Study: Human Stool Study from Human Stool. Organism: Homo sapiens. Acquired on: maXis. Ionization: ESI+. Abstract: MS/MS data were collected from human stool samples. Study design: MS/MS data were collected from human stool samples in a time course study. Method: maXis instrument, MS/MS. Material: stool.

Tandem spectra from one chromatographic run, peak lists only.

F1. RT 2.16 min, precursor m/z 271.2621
m/e       I
186.2190  100
187.2168  31
139.9827  28
173.9292  20
199.9241  19
133.0706  19
137.0996  19
152.0588  19
213.8370  18
169.0952  18

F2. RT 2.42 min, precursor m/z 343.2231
m/e       I
343.2246  100
121.1015  19
341.2151  16
273.0573  15
164.1130  12
211.1512  12
253.8413  12
327.0824  12
216.1046  12
327.3413  11

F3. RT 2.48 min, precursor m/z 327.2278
m/e       I
327.2243  100
186.2215  77
187.2227  75
325.2165  60
311.3120  50
310.3144  38
124.0946  35
171.1122  34
206.1010  32
256.2569  30

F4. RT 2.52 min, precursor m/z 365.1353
m/e       I
365.1348  100
325.2139  22
327.2377  14
134.0377  13
261.2126  12
309.1097  12
337.0792  11
173.0259  11
244.1084  11
243.0907  10

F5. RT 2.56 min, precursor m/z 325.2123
m/e       I
325.2130  100
186.2224  10
61.0269   9
209.1547  8
131.0901  8
220.8770  8
159.1146  8
195.0247  8
252.7717  7
189.1159  7

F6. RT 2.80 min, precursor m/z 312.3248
m/e       I
312.3245  100
310.3080  30
135.1159  29
116.1046  15
143.9990  12
122.0614  12
138.8414  11
150.0507  10
159.1122  10
197.0565  10

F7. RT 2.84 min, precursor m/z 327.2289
m/e       I
327.2287  100
285.2787  17
149.1356  10
173.1550  9
325.2189  9
137.1296  8
209.1885  8
109.1009  8
135.1149  8
177.1632  7

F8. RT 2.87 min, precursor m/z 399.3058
m/e       I
399.3077  100
257.0818  16
311.2933  14
397.2650  12
272.2007  11
123.0473  11
151.1509  11
207.1068  11
293.0798  10
231.2218  10

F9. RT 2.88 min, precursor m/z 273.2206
m/e       I
273.2193  100
203.1400  85
169.0971  42
271.2068  30
157.0976  28
121.0665  25
185.1290  23
161.0980  22
95.0888   21
119.0859  21

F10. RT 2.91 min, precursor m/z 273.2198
m/e       I
273.2204  100
203.1410  26
143.0862  26
271.2008  24
107.0895  23
133.0968  19
256.2701  18
169.1013  16
229.1590  16
183.1198  14

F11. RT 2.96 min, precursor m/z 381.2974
m/e       I
214.2513  100
215.2614  54
170.9937  43
381.2978  43
186.9765  41
353.1863  39
269.1236  32
277.9072  32
157.9811  31
318.1463  29

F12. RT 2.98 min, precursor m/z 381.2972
m/e       I
214.2519  100
381.2928  96
299.1512  40
379.3298  32
98.9774   30
163.1519  29
213.0938  27
158.9913  26
178.1199  23
139.0876  22
